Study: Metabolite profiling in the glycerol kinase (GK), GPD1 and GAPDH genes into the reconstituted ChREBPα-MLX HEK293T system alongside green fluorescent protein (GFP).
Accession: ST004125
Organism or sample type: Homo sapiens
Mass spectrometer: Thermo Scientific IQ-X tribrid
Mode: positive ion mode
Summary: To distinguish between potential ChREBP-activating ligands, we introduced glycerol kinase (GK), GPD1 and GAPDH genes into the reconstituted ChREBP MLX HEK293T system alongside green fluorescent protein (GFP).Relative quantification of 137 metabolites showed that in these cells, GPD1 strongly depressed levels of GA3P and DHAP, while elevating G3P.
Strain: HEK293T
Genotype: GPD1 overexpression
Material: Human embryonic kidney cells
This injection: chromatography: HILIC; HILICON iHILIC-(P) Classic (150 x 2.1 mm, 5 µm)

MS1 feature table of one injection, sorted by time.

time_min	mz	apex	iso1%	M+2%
8.23	191.066	2.8e5	-	-
8.23	187.071	2.5e5	-	-
8.23	333.177	2.2e5	11	-
8.23	244.166	1.8e5	-	-
8.23	425.045	1.5e5	-	-
8.23	329.219	1.3e5	-	-
8.23	165.113	1.0e5	-	-
8.23	272.172	9.5e4	-	-
8.23	242.043	9.0e4	-	-
8.23	115.123	7.5e4	-	-
8.23	103.087	6.6e4	-	-
8.23	250.051	5.6e4	-	-
8.23	85.076	4.4e4	-	-
8.23	340.029	3.8e4	-	-
8.23	112.087	3.8e4	-	-
8.26	136.590	9.1e4	-	-
8.26	246.080	8.8e4	-	-
8.28	791.155	2.6e5	26	-
8.28	123.040	5.1e4	-	-
8.28	184.052	4.1e4	-	-
8.31	646.045	2.8e5	28	-
8.31	391.194	2.1e5	-	-
8.31	572.068	1.9e5	-	-
8.31	630.071	1.7e5	-	-
8.31	315.059	1.5e5	-	-
8.31	809.012	1.2e5	-	-
8.31	97.028	8.2e4	-	-
8.31	383.218	5.6e4	-	-
8.31	182.190	5.6e4	-	-
8.31	335.064	5.6e4	-	-
8.31	296.065	5.6e4	-	-
8.31	780.102	5.3e4	-	-
8.31	712.064	4.9e4	-	-
8.31	915.172	4.4e4	-	-
8.31	140.071	4.1e4	-	-
8.31	108.044	4.1e4	-	-
8.31	179.064	3.9e4	-	-
8.31	260.115	3.2e4	-	-
8.33	625.116	6.3e5	22	7
8.33	422.037	4.3e5	23	-
8.33	126.055	3.6e5	-	-
8.33	489.116	3.5e5	17	-
8.33	96.044	1.8e5	-	-
8.33	336.141	1.8e5	-	-
8.33	170.058	1.7e5	-	-
8.33	415.123	1.3e5	-	-
8.33	98.060	1.1e5	-	-
8.33	238.092	9.5e4	-	-
8.33	352.093	7.4e4	-	-
8.33	857.081	7.1e4	-	-
8.33	91.013	6.9e4	-	-
8.33	127.039	6.8e4	-	-
8.33	284.053	6.2e4	-	-
8.33	97.040	5.5e4	-	-
8.33	841.107	5.4e4	-	-
8.33	152.021	5.2e4	-	-
8.33	152.025	4.9e4	-	-
8.33	248.032	4.8e4	-	-
8.33	247.048	4.5e4	-	-
8.33	157.097	4.4e4	-	-
8.33	109.028	4.4e4	-	-
8.33	123.079	3.9e4	-	-
8.36	98.071	3.1e5	-	-
8.36	827.082	1.7e5	-	-
8.36	235.093	1.5e5	-	-
8.36	519.128	1.3e5	-	-
8.36	483.046	7.1e4	-	-
8.36	508.172	6.6e4	-	-
8.36	384.058	4.5e4	-	-
8.38	290.021	4.7e5	-	-
8.38	195.017	2.9e5	-	-
8.38	405.069	2.3e5	-	-
8.38	363.188	1.8e5	-	-
8.38	134.081	1.4e5	-	-
8.38	606.146	8.8e4	-	-
8.38	445.061	8.4e4	-	-
8.38	211.232	5.2e4	-	-
8.38	105.769	5.1e4	-	-
8.38	377.099	4.8e4	-	-
8.38	105.771	4.5e4	-	-
8.38	275.039	4.1e4	-	-
8.38	70.457	4.0e4	-	-
8.38	115.050	3.6e4	-	-
8.41	845.151	5.6e5	23	-
8.41	249.999	4.4e5	-	-
8.41	231.989	3.0e5	-	-
8.41	325.103	2.5e5	-	-
8.41	216.015	2.1e5	-	-
8.41	234.025	1.8e5	-	-
8.41	132.082	1.3e5	-	-
8.41	461.036	1.1e5	-	-
8.41	132.083	9.7e4	-	-
8.41	343.113	5.2e4	-	-
8.41	367.079	4.5e4	-	-
8.41	122.996	4.3e4	-	-
8.41	672.071	3.8e4	-	-
8.43	262.104	2.6e5	12	35
8.43	423.132	1.9e5	-	-
8.43	468.079	1.2e5	-	-
8.43	115.063	8.1e4	-	-
